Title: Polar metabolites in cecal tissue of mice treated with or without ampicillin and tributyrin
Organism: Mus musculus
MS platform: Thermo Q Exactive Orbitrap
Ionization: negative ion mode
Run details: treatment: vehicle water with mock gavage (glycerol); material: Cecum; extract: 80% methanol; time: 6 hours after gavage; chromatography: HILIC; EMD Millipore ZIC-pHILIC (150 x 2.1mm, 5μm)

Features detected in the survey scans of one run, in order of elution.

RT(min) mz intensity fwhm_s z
9.82 209.030 3.7e4 21 -
9.82 190.073 3.5e4 17 -
9.82 136.040 3.3e4 15 -
9.83 755.319 4.6e4 13 1
9.85 236.005 3.3e5 48 -
9.85 68.014 1.5e5 10 -
9.85 186.078 5.9e4 10 -
9.85 98.036 4.4e4 15 -
9.85 215.838 3.5e4 17 -
9.86 616.291 3.4e5 38 1
9.88 131.036 2.0e5 11 -
9.88 126.905 1.9e5 52 -
9.88 91.030 1.5e5 11 -
9.88 61.009 1.1e5 10 -
9.88 61.972 8.0e4 34 -
9.88 69.009 7.2e4 8 -
9.88 338.088 5.9e4 17 -
9.88 144.057 5.7e4 17 -
9.88 350.120 4.6e4 15 -
9.88 187.062 4.5e4 10 -
9.88 88.988 4.2e4 13 -
9.92 62.985 1.3e5 40 -
9.92 162.940 3.4e4 17 -
9.92 509.219 4.5e4 19 1
9.95 62.004 6.9e4 15 -
9.98 209.067 2.3e5 19 1
9.98 163.062 1.6e5 21 -
9.98 61.008 1.2e5 8 -
9.98 374.087 5.9e4 19 -
10.01 213.012 3.8e4 19 -
10.04 118.041 1.0e5 15 -
10.04 181.051 8.7e4 21 -
10.04 105.046 7.2e4 13 -
10.04 172.063 5.8e4 13 -
10.04 61.972 4.8e4 19 -
10.04 177.078 3.5e4 8 -
10.08 65.014 1.7e5 13 -
10.08 65.998 1.7e5 12 -
10.08 66.010 1.4e5 12 -
10.08 122.036 1.4e5 12 -
10.08 136.052 1.3e5 10 -
10.08 171.068 9.7e4 13 -
10.08 108.057 5.3e4 13 -
10.08 198.078 4.9e4 10 -
10.08 138.031 3.9e4 13 -
10.08 167.058 3.7e4 19 -
10.08 461.208 6.0e4 33 -
10.11 89.052 1.3e5 13 -
10.11 289.037 4.9e4 21 -
10.14 132.057 3.9e5 13 -
10.14 72.996 2.5e5 12 -
10.14 121.052 2.0e5 12 -
10.14 285.094 1.6e5 19 -
10.14 131.036 1.6e5 13 -
10.14 88.997 1.6e5 15 -
10.14 133.052 1.5e5 12 -
10.14 148.052 1.4e5 13 -
10.14 222.098 1.3e5 19 -
10.14 130.041 1.2e5 13 -
10.14 108.020 1.2e5 12 -
10.14 150.067 1.0e5 13 -
10.14 159.068 8.9e4 13 -
10.14 186.078 8.4e4 13 -
10.14 283.078 8.4e4 33 -
10.14 138.067 8.1e4 12 -
10.14 175.062 8.1e4 13 -
10.14 149.047 7.0e4 15 -
10.14 173.083 5.8e4 13 -
10.14 162.067 5.7e4 12 -
10.14 121.041 5.2e4 10 -
10.14 146.072 4.6e4 25 -
10.14 152.046 4.0e4 10 -
10.14 174.079 3.5e4 8 -
10.17 60.977 9.8e4 19 -
10.17 112.040 4.8e4 12 -
10.17 67.030 4.0e4 12 -
10.17 59.985 3.8e4 40 -
10.17 88.970 3.7e4 27 -
10.18 484.174 5.8e4 25 1
10.20 89.133 4.6e4 13 -
10.24 186.046 3.7e5 19 -
10.24 160.061 2.6e5 21 -
10.24 60.931 3.4e4 13 -
10.27 72.995 2.2e5 10 -
10.30 89.052 1.7e5 19 -
10.30 288.084 1.7e5 15 -
10.30 88.997 1.4e5 21 -
10.30 115.021 1.1e5 25 -
10.30 188.045 1.0e5 19 -
10.30 61.008 8.4e4 15 -
10.30 114.024 4.0e4 13 -
10.30 135.051 3.7e4 38 -
10.33 148.052 1.2e5 13 -
10.33 136.052 1.1e5 17 -
10.33 159.067 1.1e5 8 -
10.33 131.036 1.0e5 8 -
10.33 130.041 9.2e4 15 -
10.33 150.023 7.3e4 19 -
10.33 86.025 4.8e4 38 -
10.33 134.072 4.2e4 11 -
10.33 166.081 3.5e4 27 -
10.36 78.959 8.5e4 8 -
10.36 168.067 4.6e4 208 -
10.39 150.042 1.2e5 8 -
10.39 269.067 1.0e5 19 -
10.39 61.008 8.4e4 8 -
10.39 96.009 4.2e4 112 -
10.43 215.129 1.0e5 33 -
10.43 297.055 4.6e4 11 -
10.43 165.040 3.9e4 36 -
10.43 410.125 3.7e4 21 -
10.43 566.186 4.4e4 19 1
10.46 391.065 2.8e5 17 -
10.46 132.057 2.6e5 17 -
10.46 243.062 2.5e5 19 1
10.46 145.052 2.4e5 13 -
10.46 121.052 1.1e5 17 -
10.46 134.036 8.3e4 17 -
10.46 157.052 7.6e4 17 -
10.46 133.052 6.6e4 8 -
10.46 221.020 5.5e4 21 -
10.46 186.078 4.6e4 10 -
10.46 93.009 4.3e4 10 -
10.46 135.031 4.2e4 17 -
10.46 173.083 4.2e4 8 -
10.46 444.182 4.9e4 27 1
10.46 662.238 3.9e4 13 1
10.49 68.014 1.8e5 8 -
10.49 78.959 1.7e5 10 -
10.49 92.025 1.7e5 17 -
10.49 65.998 1.3e5 8 -
10.49 149.047 9.3e4 23 -
10.49 120.057 8.5e4 17 -
10.49 125.001 8.4e4 15 -
10.49 399.083 7.7e4 12 -
10.49 267.025 7.4e4 21 -
10.49 131.036 7.1e4 10 -
10.49 138.067 5.5e4 15 -
10.49 225.113 4.3e4 12 -
10.50 443.108 2.1e5 12 1
10.52 166.054 3.1e5 15 -
10.52 420.128 8.9e4 13 -
10.52 191.002 8.4e4 19 -
10.52 209.030 8.1e4 52 -
10.52 89.052 4.9e4 13 -
10.52 392.068 4.0e4 13 -
10.52 225.034 3.4e4 15 -
10.53 632.153 3.4e4 15 1
10.55 150.042 3.5e5 15 -
10.55 217.035 1.9e5 21 -
10.55 175.025 4.6e4 21 -
10.55 173.046 3.5e4 44 -
10.59 351.071 2.0e5 12 -
10.59 100.041 4.6e4 65 -
10.62 94.981 3.5e5 27 -
10.62 91.030 8.6e4 19 -
10.62 148.052 7.6e4 8 -
10.62 131.036 7.3e4 8 -
10.62 90.010 6.5e4 33 -
10.62 159.067 6.0e4 8 -
10.62 147.068 5.5e4 8 -
10.62 88.988 5.3e4 39 -
10.62 105.046 3.9e4 17 -
10.62 135.045 3.9e4 25 -
10.62 162.067 3.4e4 8 -
10.65 172.062 9.6e4 23 -
10.65 269.139 6.7e4 21 -
10.65 222.098 5.1e4 19 -
10.65 214.022 3.9e4 15 -
10.65 373.054 3.4e4 19 -
10.66 632.220 4.2e4 14 1
10.68 217.083 7.6e4 15 -
10.68 351.060 7.3e4 17 -
10.68 114.936 5.6e4 10 -
10.71 152.023 1.4e5 19 -
10.71 72.996 1.0e5 21 -
10.71 135.031 4.0e4 10 -
10.71 149.994 3.8e4 12 -
10.75 103.999 1.1e5 171 -
10.75 325.041 6.4e4 14 -
10.75 128.072 4.3e4 21 -
10.78 166.054 3.2e5 33 -
10.78 61.008 7.0e4 23 -
10.78 171.103 3.5e4 60 -
10.78 495.171 6.4e4 16 1
10.81 66.010 7.4e4 19 -
10.81 131.036 6.3e4 14 -
10.81 153.030 5.3e4 27 -
10.81 302.026 3.8e4 21 -
10.81 133.052 3.4e4 19 -
10.82 561.193 5.3e4 17 1
10.84 256.086 3.3e5 202 -
10.84 151.040 1.0e5 21 -
10.84 161.009 4.5e4 23 -
10.84 149.995 3.4e4 19 -
10.88 336.073 6.9e4 21 1
10.91 61.008 5.4e4 8 -
10.94 111.009 9.5e4 68 -
10.94 66.010 8.4e4 8 -
10.94 274.112 6.5e4 17 -
10.95 565.285 4.6e4 29 1
10.97 84.009 1.7e5 243 -
10.97 84.991 1.5e5 115 -
10.97 279.009 3.9e4 14 -
10.98 635.273 4.9e4 17 1
11.01 146.046 1.1e5 27 -
11.01 135.032 3.4e4 19 -
11.04 109.041 2.5e5 33 -
11.04 145.052 2.0e5 8 -
11.04 159.030 1.0e5 25 -
11.04 328.045 7.8e4 21 -
11.04 311.116 6.7e4 14 -
11.07 123.902 8.3e4 54 -
11.07 197.067 6.9e4 19 -
11.10 122.086 3.1e5 14 -
11.10 120.070 2.2e5 10 -
11.10 119.035 1.5e5 48 -
11.10 72.996 9.1e4 17 -
11.10 114.936 6.4e4 35 -
11.10 195.051 4.7e4 23 -
11.10 84.046 3.7e4 23 -
11.10 141.067 3.6e4 14 -
11.13 169.098 2.7e5 15 1
11.13 190.036 1.3e5 15 1
11.13 149.045 6.9e4 19 -
11.13 135.012 6.3e4 14 -
11.13 130.015 6.1e4 58 -
11.13 201.124 3.5e4 12 -
11.17 281.108 7.8e4 10 -
11.17 160.062 6.4e4 17 -
11.17 263.097 6.2e4 10 -
11.20 129.007 5.8e4 60 -
11.20 85.004 5.5e4 149 -
11.20 135.030 3.5e4 12 -
11.23 360.128 1.2e5 10 -
11.23 287.150 3.7e4 19 -
11.26 163.061 1.4e5 21 1
11.26 235.074 4.6e4 17 -
11.29 196.029 2.8e5 29 -
11.29 184.073 1.7e5 16 -
11.29 239.077 9.7e4 21 -
11.29 243.124 5.9e4 19 1
11.29 239.068 4.8e4 17 -
11.30 634.303 5.9e4 21 1
11.30 493.173 4.3e4 14 1
11.33 350.072 6.7e4 14 -
11.33 124.040 4.3e4 214 -
11.33 226.036 3.6e4 14 -
11.33 565.177 5.8e4 12 1
11.33 455.085 3.6e4 35 1
11.33 587.159 3.4e4 12 1
11.36 196.073 4.8e4 17 -
11.39 140.986 9.0e4 25 -
11.39 279.010 5.9e4 17 -
11.42 217.083 3.6e4 17 -
11.46 225.008 3.4e4 19 -
11.49 320.062 6.2e4 15 -
11.49 135.031 4.0e4 12 -
11.52 196.023 1.7e5 14 -
11.52 100.004 7.8e4 354 -
11.52 302.052 5.9e4 17 -
11.55 134.049 2.8e5 14 -
11.55 169.012 3.6e4 15 -
11.59 308.099 1.1e5 12 1
11.59 129.033 4.3e4 14 -
11.59 204.124 3.7e4 15 -
11.62 139.051 7.9e4 14 -
11.62 131.010 7.6e4 17 -
11.62 59.025 3.3e4 15 -
11.65 59.014 9.6e4 60 -
11.65 72.996 8.8e4 17 -
11.65 175.025 3.4e4 17 -
11.68 159.078 2.2e5 12 1
11.68 187.072 1.1e5 19 1
11.68 201.113 9.2e4 19 -
11.68 125.036 8.3e4 78 -
11.68 202.072 6.8e4 17 -
11.68 118.966 5.5e4 88 -
11.68 187.109 4.4e4 17 -
11.68 137.024 3.9e4 88 -
11.68 123.009 3.4e4 39 -
11.71 128.960 1.6e5 49 -
11.71 146.961 1.5e5 29 -
11.71 114.020 7.3e4 43 -
11.71 135.032 5.8e4 25 -
11.71 308.116 3.9e4 10 -
11.71 112.015 3.8e4 29 -
11.71 116.935 3.8e4 121 -
11.71 158.082 3.5e4 107 -
11.75 116.035 2.4e5 31 -
11.75 114.989 1.2e5 25 -
11.75 123.902 8.6e4 45 -
11.75 142.051 8.3e4 62 -
11.75 133.051 7.8e4 17 -
11.75 72.996 7.6e4 14 -
11.75 242.944 4.8e4 25 -
11.75 287.089 4.4e4 200 -
11.75 143.916 4.3e4 21 -
11.78 273.073 3.9e5 139 1
11.78 226.966 2.0e5 25 1
11.78 130.984 1.9e5 27 1
11.78 159.979 1.7e5 27 1
11.78 98.025 1.6e5 143 -
11.78 127.015 1.2e5 64 -
11.78 177.040 1.1e5 14 -
11.78 186.114 9.7e4 306 1
11.78 272.959 9.5e4 17 1
11.78 114.936 7.9e4 31 -
11.78 171.078 6.9e4 99 -
11.78 288.937 6.7e4 17 1
11.78 139.007 6.0e4 12 -
11.78 104.036 5.2e4 102 -
11.78 142.999 5.1e4 98 -
11.78 294.953 4.5e4 21 -
11.78 142.026 4.4e4 54 -
11.78 254.015 3.9e4 63 -
11.78 149.995 3.8e4 23 -
11.81 126.031 2.0e5 130 -
11.81 112.023 1.5e5 90 -
11.81 144.030 1.3e5 16 1
11.81 126.020 1.1e5 14 -
11.81 182.013 7.5e4 14 -
11.81 206.046 6.5e4 21 -
11.81 116.929 6.1e4 70 -
11.81 144.067 5.2e4 129 -
11.84 114.031 6.6e4 23 -
11.84 195.045 6.5e4 14 -
11.84 241.083 3.6e4 127 -
11.88 119.035 2.8e5 16 1
11.88 97.005 5.1e4 21 -
11.88 112.999 3.7e4 110 -
11.91 162.056 2.1e5 20 -
11.91 225.024 6.0e4 21 -
11.94 165.034 8.9e4 20 -
11.94 72.996 7.6e4 8 -
11.97 102.020 2.6e5 27 -
11.97 245.139 4.2e4 16 -
12.01 167.035 5.6e4 14 -
12.04 106.041 2.9e5 20 -
12.04 107.037 4.7e4 6 -
12.04 211.028 3.9e4 16 -
12.07 145.014 8.1e4 66 -
12.07 171.066 5.4e4 27 -
12.07 199.072 4.8e4 16 -
12.14 122.976 2.2e5 65 -
12.14 190.094 2.2e5 16 -
12.14 258.081 5.9e4 16 -
12.17 248.054 9.3e4 18 -
12.17 231.124 4.7e4 14 -
12.17 137.987 4.5e4 24 -
12.17 264.028 4.3e4 14 -
12.17 279.010 3.8e4 24 -
12.20 227.077 4.5e4 29 -
12.24 93.046 6.2e4 20 -
12.24 135.032 4.8e4 24 -
12.27 130.051 1.1e5 70 -
12.27 123.902 9.4e4 35 -
12.27 152.986 4.3e4 16 -
12.30 329.103 3.1e5 16 1
12.30 272.959 5.5e4 24 1
12.33 158.046 2.3e5 16 1
12.33 172.098 7.3e4 266 -
12.33 114.936 6.9e4 24 -
12.33 195.998 6.4e4 51 -
12.37 125.900 3.5e4 12 -
12.40 221.059 3.3e4 12 -
12.43 107.036 7.7e4 20 -
12.43 228.071 5.3e4 104 -
12.46 173.093 1.8e5 16 -
12.50 182.046 2.0e5 18 1
12.50 128.960 1.7e5 55 -
12.50 84.991 7.3e4 53 -
12.53 89.941 5.4e4 113 -
12.53 214.083 3.4e4 16 -
12.56 173.057 6.0e4 20 -
12.59 81.046 4.3e4 16 -
12.63 239.077 7.7e4 36 -
12.63 124.007 6.7e4 20 -
12.66 217.108 1.7e5 14 1
12.66 131.035 8.2e4 31 -
12.66 220.983 4.5e4 16 -
12.66 249.007 3.8e4 16 -
12.69 197.013 1.8e5 18 -
12.69 376.119 1.6e5 14 1
12.69 302.073 4.0e4 20 -
12.73 242.052 5.4e4 19 -
12.73 638.162 1.3e5 14 1
12.76 170.997 8.4e4 23 -
12.76 215.033 6.4e4 17 -
12.76 290.088 5.4e4 16 -
12.76 125.900 3.4e4 19 -
12.79 145.052 6.7e4 8 -
12.79 132.057 4.8e4 21 -
12.79 130.023 4.4e4 30 -
12.79 92.026 3.8e4 23 -
12.79 84.020 3.7e4 27 -
12.79 427.126 3.6e4 16 -
12.79 68.014 3.4e4 29 -
12.79 136.052 3.3e4 56 -
12.82 71.014 3.9e5 57 1
